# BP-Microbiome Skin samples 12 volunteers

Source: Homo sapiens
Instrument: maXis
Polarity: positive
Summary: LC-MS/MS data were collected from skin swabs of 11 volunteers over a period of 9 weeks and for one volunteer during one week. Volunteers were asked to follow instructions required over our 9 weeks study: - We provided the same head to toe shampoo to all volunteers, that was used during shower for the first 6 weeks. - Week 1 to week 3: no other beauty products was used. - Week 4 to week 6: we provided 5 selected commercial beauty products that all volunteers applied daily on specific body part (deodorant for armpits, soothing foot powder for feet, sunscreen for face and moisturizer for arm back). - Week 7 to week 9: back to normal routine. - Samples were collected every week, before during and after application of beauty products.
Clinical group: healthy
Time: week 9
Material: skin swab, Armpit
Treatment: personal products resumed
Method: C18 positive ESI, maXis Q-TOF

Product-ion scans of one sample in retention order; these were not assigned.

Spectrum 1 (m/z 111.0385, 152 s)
97.032; 100 / 88.021; 76 / 96.007; 67 / 99.012; 43 / 99.861; 36

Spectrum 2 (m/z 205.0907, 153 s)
205.091; 100 / 183.075; 14 / 152.958; 14 / 79.054; 13 / 97.022; 12 / 117.025; 12 / 187.096; 12 / 161.060; 12 / 187.119; 11 / 117.070; 11 / 169.097; 10 / 141.089; 10 / 126.044; 9 / 188.186; 4

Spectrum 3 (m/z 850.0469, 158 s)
675.994; 100 / 850.058; 77 / 807.992; 65 / 319.925; 62 / 841.351; 55 / 370.094; 54 / 808.993; 46 / 741.676; 44 / 673.347; 41 / 723.308; 40 / 313.202; 39 / 615.036; 37 / 737.113; 36 / 778.253; 36 / 483.115; 34 / 694.600; 34 / 406.198; 31 / 299.914; 30 / 679.106; 30 / 645.265; 30 / 274.893; 27 / 704.157; 27

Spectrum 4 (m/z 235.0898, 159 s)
235.090; 100 / 139.033; 41 / 212.109; 41 / 182.063; 38 / 182.082; 37 / 147.043; 35 / 125.088; 33 / 138.024; 31 / 193.066; 30 / 111.083; 28 / 205.018; 28 / 167.095; 25 / 187.037; 23 / 223.019; 22 / 160.823; 21 / 231.034; 20 / 132.957; 19 / 178.994; 16 / 161.065; 7

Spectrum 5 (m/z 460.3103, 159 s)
460.317; 100 / 133.084; 52 / 371.959; 50 / 415.251; 50 / 173.099; 45 / 224.062; 44 / 233.117; 41 / 376.952; 39 / 217.127; 37 / 323.992; 35 / 294.840; 34 / 416.029; 34 / 123.073; 32 / 273.149; 31 / 356.797; 31 / 275.127; 30 / 458.240; 30 / 265.154; 29 / 439.195; 29 / 259.076; 28 / 417.019; 28 / 445.227; 28

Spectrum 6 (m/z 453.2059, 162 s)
299.067; 100 / 153.090; 93 / 230.053; 93 / 155.069; 91 / 320.075; 90 / 234.905; 86 / 401.202; 84 / 307.145; 79 / 438.240; 72 / 137.054; 69 / 399.098; 59 / 193.929; 53 / 159.061; 52 / 281.068; 52 / 245.949; 38 / 341.218; 22 / 315.048; 17 / 381.983; 10

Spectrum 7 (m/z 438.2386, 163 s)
438.239; 100 / 366.855; 18 / 401.951; 17 / 169.102; 17 / 86.094; 14 / 374.098; 14 / 304.919; 12 / 323.230; 12 / 328.966; 12 / 286.116; 11 / 95.066; 11 / 432.145; 10 / 435.802; 10 / 436.234; 10 / 179.060; 10 / 418.258; 10 / 338.144; 9 / 278.083; 8 / 329.049; 8 / 419.246; 8 / 401.066; 7 / 354.989; 6

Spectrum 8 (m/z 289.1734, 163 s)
289.172; 100 / 130.048; 86 / 125.094; 79 / 147.077; 62 / 271.167; 48 / 147.877; 42 / 254.136; 42 / 225.069; 40 / 116.021; 34 / 193.008; 33 / 97.099; 31 / 175.111; 31 / 244.090; 31 / 287.210; 31 / 272.176; 29 / 160.135; 27 / 101.068; 26 / 232.932; 25 / 167.035; 24 / 193.821; 21 / 207.061; 21 / 129.066; 21

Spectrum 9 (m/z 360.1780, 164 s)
163.075; 100 / 105.032; 48 / 228.133; 42 / 342.163; 42 / 156.074; 41 / 230.164; 36 / 327.234; 35 / 313.195; 34 / 140.042; 33 / 315.115; 32 / 295.195; 31 / 324.203; 31 / 213.176; 30 / 119.099; 28 / 217.129; 28 / 106.036; 28 / 200.134; 27 / 201.117; 26 / 323.158; 26 / 219.064; 25 / 228.094; 25 / 344.085; 25

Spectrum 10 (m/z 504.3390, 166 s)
459.275; 100 / 504.335; 74 / 87.057; 64 / 131.043; 54 / 163.081; 50 / 423.077; 50 / 247.079; 49 / 447.054; 43 / 257.141; 42 / 445.164; 42 / 331.097; 40 / 133.090; 38 / 370.871; 37 / 270.102; 36 / 333.133; 36 / 502.384; 35 / 96.073; 34 / 430.036; 34 / 187.004; 32 / 322.137; 32 / 474.047; 31 / 501.248; 31

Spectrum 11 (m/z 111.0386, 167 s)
99.014; 100 / 108.014; 79 / 88.021; 54 / 97.988; 28

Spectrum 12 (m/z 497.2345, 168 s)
497.231; 100 / 279.133; 69 / 482.261; 61 / 237.090; 43 / 145.052; 35 / 315.150; 34 / 201.092; 26 / 316.158; 24 / 157.101; 23 / 327.202; 23 / 144.092; 22 / 357.202; 22 / 131.049; 22 / 117.096; 21 / 321.962; 21 / 483.265; 21 / 199.067; 20 / 215.095; 20 / 110.059; 19 / 409.253; 19 / 156.065; 19 / 297.080; 18

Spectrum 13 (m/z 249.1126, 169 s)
249.115; 100 / 233.086; 30 / 159.101; 29 / 169.069; 25 / 227.104; 25 / 164.043; 23 / 205.009; 21 / 135.111; 20 / 170.050; 20 / 121.062; 18 / 173.057; 18 / 208.055; 17 / 163.082; 17 / 92.023; 16 / 117.088; 16 / 141.053; 15 / 173.076; 15 / 143.082; 13 / 219.111; 7 / 219.141; 7 / 178.078; 5

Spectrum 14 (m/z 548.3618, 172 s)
338.100; 100 / 548.363; 99 / 477.216; 89 / 288.130; 87 / 450.663; 86 / 325.130; 83 / 470.975; 80 / 511.236; 77 / 258.149; 76 / 175.988; 71 / 257.142; 70 / 397.162; 66 / 503.298; 64 / 89.055; 61 / 289.170; 60 / 526.999; 60 / 151.978; 59 / 545.201; 59 / 177.103; 57 / 269.113; 57 / 290.179; 57 / 129.064; 54

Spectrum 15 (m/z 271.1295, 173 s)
271.131; 100 / 249.115; 33 / 207.055; 23 / 143.086; 17 / 107.085; 17 / 237.116; 17 / 161.055; 15 / 177.113; 14 / 260.050; 14 / 151.109; 13 / 239.172; 13 / 165.076; 13 / 259.089; 13 / 137.064; 12 / 227.101; 12 / 237.150; 12 / 114.132; 10 / 253.197; 9 / 253.086; 9 / 252.085; 8 / 233.067; 8 / 197.061; 6

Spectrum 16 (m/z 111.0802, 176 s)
111.082; 100 / 99.015; 79 / 100.028; 42 / 109.035; 37 / 87.002; 33 / 85.033; 8 / 99.137; 7

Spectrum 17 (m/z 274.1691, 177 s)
133.085; 100 / 89.059; 81 / 102.070; 78 / 177.108; 62 / 243.159; 40 / 97.085; 40 / 210.185; 40 / 257.887; 40 / 146.098; 36 / 120.077; 35 / 199.126; 35 / 265.172; 34 / 153.120; 32 / 245.033; 32 / 88.997; 31 / 155.100; 30 / 221.138; 30 / 177.140; 29 / 80.054; 27 / 124.080; 27 / 202.108; 27 / 257.227; 26

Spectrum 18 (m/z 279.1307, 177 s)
279.135; 100 / 171.068; 31 / 169.057; 28 / 243.154; 18 / 151.045; 16 / 152.030; 15 / 157.128; 14 / 149.027; 14 / 111.086; 13 / 270.063; 13 / 119.088; 12 / 263.114; 12 / 228.193; 11 / 219.026; 10 / 170.091; 10 / 135.111; 9 / 237.031; 9 / 206.064; 6 / 159.964; 6 / 127.102; 5 / 169.090; 4 / 123.047; 2

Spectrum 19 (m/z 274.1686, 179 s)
89.060; 100 / 209.140; 81 / 107.072; 65 / 252.085; 65 / 95.049; 62 / 202.116; 59 / 240.150; 57 / 111.069; 54 / 102.068; 53 / 130.053; 45 / 133.086; 45 / 177.104; 45 / 132.920; 43 / 246.099; 42 / 239.141; 41 / 187.002; 40 / 203.062; 39 / 129.048; 38 / 246.919; 34 / 89.025; 33 / 217.077; 29 / 228.960; 25

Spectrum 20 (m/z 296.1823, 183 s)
89.060; 100 / 133.086; 51 / 177.114; 45 / 271.172; 33 / 102.066; 30 / 296.180; 30 / 164.107; 26 / 124.084; 26 / 283.183; 25 / 111.071; 25 / 155.101; 25 / 133.065; 22 / 279.145; 22 / 105.072; 21 / 265.156; 21 / 195.019; 20 / 199.126; 20 / 219.011; 20 / 160.987; 19 / 90.060; 18 / 131.070; 17 / 135.039; 17

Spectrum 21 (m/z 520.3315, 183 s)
520.338; 100 / 310.191; 56 / 415.247; 53 / 507.522; 50 / 503.318; 45 / 309.190; 43 / 140.064; 43 / 445.127; 42 / 500.115; 41 / 275.210; 39 / 507.490; 37 / 266.099; 36 / 181.048; 34 / 257.068; 34 / 219.064; 33 / 504.315; 32 / 155.072; 30 / 189.082; 30 / 223.141; 30 / 313.188; 30 / 387.250; 30 / 518.308; 30

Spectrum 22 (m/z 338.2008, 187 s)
89.059; 100 / 329.185; 86 / 210.117; 81 / 166.090; 71 / 133.084; 68 / 188.105; 68 / 175.098; 61 / 319.200; 57 / 177.111; 50 / 291.111; 46 / 144.077; 43 / 197.106; 43 / 254.137; 42 / 232.136; 42 / 307.176; 42 / 90.067; 40 / 196.083; 39 / 275.068; 39 / 283.171; 39 / 338.199; 38 / 199.095; 37 / 284.162; 37

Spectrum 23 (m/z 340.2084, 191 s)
133.084; 100 / 89.057; 51 / 177.109; 39 / 102.069; 39 / 199.123; 22 / 243.148; 21 / 124.078; 20 / 179.068; 20 / 155.099; 20 / 191.074; 18 / 121.096; 17 / 111.073; 16 / 168.103; 16 / 97.097; 15 / 283.178; 15 / 163.133; 15 / 134.094; 15 / 175.092; 15 / 296.679; 15 / 181.053; 14 / 310.082; 14 / 91.064; 14

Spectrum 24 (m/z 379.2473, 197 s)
89.062; 100 / 226.114; 54 / 340.209; 51 / 250.084; 50 / 362.728; 49 / 133.086; 49 / 177.115; 48 / 238.085; 47 / 239.143; 46 / 215.034; 45 / 249.136; 45 / 371.227; 44 / 151.097; 42 / 313.188; 42 / 377.134; 42 / 102.070; 40 / 348.721; 40 / 155.104; 39 / 207.068; 38 / 176.820; 38 / 199.123; 35 / 268.999; 35

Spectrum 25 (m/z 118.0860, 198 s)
118.085; 100 / 116.964; 23 / 118.107; 16 / 118.122; 6 / 117.060; 5

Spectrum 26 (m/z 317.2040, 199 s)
107.052; 100 / 129.070; 94 / 315.187; 93 / 130.058; 63 / 133.106; 59 / 207.067; 58 / 124.079; 53 / 147.076; 51 / 249.152; 47 / 133.066; 46 / 122.072; 46 / 181.125; 46 / 299.196; 45 / 191.113; 44 / 216.219; 43 / 173.044; 42 / 251.943; 42 / 298.187; 42 / 267.089; 41 / 281.164; 39 / 198.081; 38 / 101.068; 38

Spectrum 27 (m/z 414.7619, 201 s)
133.087; 100 / 177.114; 65 / 413.252; 48 / 406.753; 41 / 208.129; 38 / 155.099; 37 / 243.150; 36 / 123.045; 35 / 178.115; 35 / 102.074; 35 / 89.059; 34 / 221.132; 33 / 265.162; 33 / 370.282; 33 / 175.095; 33 / 255.067; 33 / 201.126; 32 / 281.058; 32 / 199.126; 32 / 406.265; 32 / 223.155; 31 / 301.168; 31

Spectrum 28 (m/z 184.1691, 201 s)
184.171; 100 / 173.068; 74 / 81.938; 68 / 161.972; 65 / 156.138; 64 / 99.962; 60 / 177.990; 57 / 85.066; 54 / 157.104; 52 / 166.984; 51 / 141.959; 50 / 97.969; 49 / 157.145; 44 / 159.974; 44 / 169.084; 41 / 127.111; 39

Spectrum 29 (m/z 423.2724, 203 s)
89.060; 100 / 133.086; 85 / 177.111; 84 / 414.756; 79 / 221.152; 65 / 80.054; 56 / 252.160; 56 / 265.165; 56 / 193.055; 53 / 406.748; 53 / 210.113; 50 / 406.255; 50 / 415.247; 50 / 360.158; 49 / 195.129; 48 / 373.172; 47 / 154.002; 43 / 407.253; 43 / 403.087; 42 / 239.080; 41 / 245.155; 40 / 250.116; 40

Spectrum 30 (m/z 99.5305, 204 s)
97.028; 100
